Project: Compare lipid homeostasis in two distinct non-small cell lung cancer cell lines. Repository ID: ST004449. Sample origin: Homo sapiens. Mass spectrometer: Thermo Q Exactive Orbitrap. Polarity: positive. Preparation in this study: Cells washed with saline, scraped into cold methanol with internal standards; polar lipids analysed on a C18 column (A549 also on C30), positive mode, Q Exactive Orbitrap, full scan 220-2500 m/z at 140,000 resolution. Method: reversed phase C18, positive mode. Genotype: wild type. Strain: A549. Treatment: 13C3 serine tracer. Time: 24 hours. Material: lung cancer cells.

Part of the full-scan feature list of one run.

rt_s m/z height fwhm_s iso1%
872 806.6457 2.8e5 16 -
872 607.5651 2.7e5 22 -
872 665.5963 2.5e5 10 -
872 333.3342 2.3e5 162 -
872 547.4390 2.3e5 45 -
872 535.5446 2.2e5 16 -
872 879.6621 2.1e5 7 -
872 808.7014 2.1e5 3 -
872 704.6330 2.0e5 78 -
873 697.3647 2.4e5 16 -
873 840.6999 2.1e6 8 -
873 898.6632 2.3e5 7 -
873 1400.3852 2.2e5 41 94
873 876.6482 2.1e5 3 -
874 841.7041 2.6e6 7 -
874 822.6729 1.1e6 9 66
875 892.6766 2.6e6 13 -
875 906.2587 1.1e6 6 85
875 957.7887 5.8e5 40 -
875 623.5603 4.8e5 8 64
875 676.6598 3.9e5 11 -
875 727.5448 2.5e5 8 -
876 339.2889 1.2e6 7 20
876 740.6754 8.1e5 14 52
876 661.5161 8.1e5 7 45
876 626.6354 4.3e5 7 34
876 899.6622 4.0e5 7 -
876 950.6356 3.8e5 11 71
876 643.5861 3.4e5 61 -
876 624.6291 3.4e5 7 -
876 696.6261 3.0e5 6 -
876 698.6328 3.0e5 10 -
876 716.6533 2.5e5 4 -
876 658.6396 2.4e5 5 -
876 656.6345 2.2e5 6 -
876 861.7332 2.1e5 8 -
877 974.6812 2.7e5 11 71
877 625.6320 2.3e5 4 -
877 646.6090 2.3e5 4 -
878 893.6803 1.5e6 12 -
878 1398.3877 3.9e5 60 -
878 745.6325 3.4e5 12 55
879 952.8330 1.1e6 38 79
879 859.7285 4.5e5 9 54
879 371.2186 3.9e5 244 -
880 854.6558 1.9e6 7 45
880 852.6470 1.5e6 7 60
880 851.6990 1.0e6 9 62
880 876.6370 6.2e5 7 39
880 874.6266 4.6e5 7 56
880 844.7327 3.8e5 9 -
880 845.7375 3.6e5 10 -
880 947.9128 1.9e6 7 73
881 649.6325 2.5e6 6 -
881 688.6210 2.0e6 7 -
881 878.7051 1.7e6 7 69
881 689.6245 1.7e6 7 -
881 385.2344 1.6e6 274 -
881 668.6486 1.1e6 6 40
881 838.7167 8.6e5 6 -
881 666.6387 4.6e5 5 65
881 706.6020 2.8e5 6 -
881 750.6245 2.6e5 21 -
881 569.4210 2.2e5 44 -
882 989.8629 2.0e6 7 67
882 840.7198 6.4e5 5 -
882 674.6318 5.2e5 6 -
882 856.7226 5.1e5 7 54
882 744.6671 4.4e5 36 60
882 954.8364 3.9e5 39 -
883 1026.9303 8.0e5 8 64
883 1040.9703 6.1e5 6 72
883 944.7111 4.5e5 11 63
883 673.6233 2.4e5 5 -
884 638.6356 5.7e5 6 40
884 878.6630 4.4e5 8 63
885 660.6154 2.0e6 14 -
885 620.6249 1.3e6 6 39
885 658.6113 1.2e6 8 61
885 918.6934 7.4e5 21 66
885 636.6289 5.4e5 8 62
886 896.7107 2.3e6 18 55
886 618.6183 1.3e6 7 52
886 666.6035 8.7e5 11 -
886 751.6275 4.3e5 23 -
887 894.6946 1.3e6 10 61
887 671.5585 1.0e6 11 47
887 631.5661 4.5e5 11 44
887 916.6774 3.6e5 9 70
889 749.6208 3.9e5 25 -
889 814.6958 2.8e5 37 -
889 752.6320 2.2e5 22 -
890 1063.3037 1.2e6 16 -
890 497.3813 1.2e6 194 35
890 808.7394 9.7e5 23 -
890 646.6407 3.8e5 6 46
890 1068.2853 3.5e5 15 70
890 371.1008 2.8e5 17 -
890 644.6335 2.1e5 5 -
891 664.6509 2.2e5 6 -
892 1063.8040 2.8e6 14 140
892 1246.1640 5.8e5 7 93
892 942.6930 5.2e5 9 65
892 852.8023 4.1e5 26 -
892 694.6493 4.0e5 23 -
892 2109.5754 3.1e5 15 130
892 355.0697 3.0e5 18 -
892 816.6481 2.5e5 18 68
892 832.6793 2.5e5 9 -
893 920.7110 1.9e6 10 56
893 1067.7905 5.2e5 15 -
893 854.8708 2.5e5 23 -
894 965.8673 2.1e5 13 65
894 699.6050 1.5e6 37 50
894 786.6369 1.1e6 8 49
894 1288.1145 6.6e5 7 90
894 809.7427 4.9e5 37 -
894 808.6199 3.3e5 8 -
894 854.8099 2.4e5 23 -
894 1339.2215 2.2e5 5 88
895 791.5014 6.5e5 5 37
895 847.8476 5.4e5 24 77
895 633.5432 2.6e5 7 -
895 593.5502 2.4e5 8 43
895 835.8068 2.4e5 21 -
895 853.8058 2.3e5 31 -
895 796.4558 2.2e5 5 -
896 843.8342 4.9e5 19 74
896 826.7773 4.8e5 21 40
896 841.8279 4.4e5 20 -
896 846.2934 4.0e5 5 74
896 855.8748 3.5e5 22 69
896 837.8133 3.3e5 20 -
896 779.6958 2.4e5 17 -
896 836.8109 2.1e5 21 -
897 720.6869 2.2e5 9 -
898 849.8545 5.0e5 24 75
898 695.6519 2.2e5 26 -
898 856.8167 2.0e5 21 -
899 839.8211 3.7e5 20 75
900 824.7706 2.7e6 21 58
900 858.6958 5.8e5 18 60
900 853.8680 4.3e5 19 -
900 842.8310 3.3e5 18 -
900 838.8185 2.1e5 22 -
901 864.7181 1.7e6 7 -
901 862.7116 9.8e5 7 73
901 767.4439 8.5e5 6 37
901 842.7359 7.9e5 7 -
901 824.7269 5.5e5 7 54
901 840.7299 4.0e5 7 -
901 841.7336 3.5e5 7 -
901 822.7190 3.2e5 7 81
901 772.3994 2.9e5 6 42
901 812.6522 2.9e5 10 -
902 535.5449 4.0e5 11 32
902 804.6820 3.5e5 10 47
902 788.6500 2.6e5 15 49
903 828.6836 3.5e5 11 52
903 946.7279 2.1e5 11 -
905 995.9125 3.7e5 8 72
906 381.2972 8.5e5 238 -
907 1431.3930 4.9e5 17 42
907 712.6803 3.4e5 7 52
907 734.6637 2.2e5 9 61
907 906.6933 2.2e5 15 62
908 884.7110 6.5e5 14 60
908 1250.1372 2.4e5 13 -
908 883.7707 2.0e5 17 -
909 951.8854 6.1e5 13 66
909 926.8161 4.5e5 29 -
909 931.7728 2.3e5 26 -
909 1016.8097 2.1e5 4 52
910 1278.3537 3.4e5 11 60
910 1466.4161 2.6e5 16 140
910 1251.1408 2.4e5 11 -
910 1417.9134 2.0e5 10 72
911 865.7137 1.3e6 10 66
911 1373.9498 5.3e5 10 86
911 1395.9319 5.1e5 12 86
911 547.4720 4.9e5 10 43
911 1276.3554 2.3e5 13 110
911 664.6509 2.2e5 7 -
913 923.6732 2.2e5 8 66
914 852.6811 2.5e5 10 71
914 940.8594 2.1e5 21 -
915 830.6988 9.5e5 10 51
915 927.8150 5.5e5 30 -
915 283.2628 3.5e5 269 -
915 556.5292 2.6e5 7 -
915 711.6992 1.7e6 8 44
915 690.6067 1.4e6 8 46
915 1326.2790 8.5e5 4 53
915 688.6042 8.3e5 10 68
915 710.6970 8.0e5 6 -
915 756.6360 7.8e5 6 45
915 709.6926 7.4e5 6 -
915 1324.2722 6.0e5 5 92
915 616.6298 4.5e5 5 -
915 732.5903 4.1e5 5 29
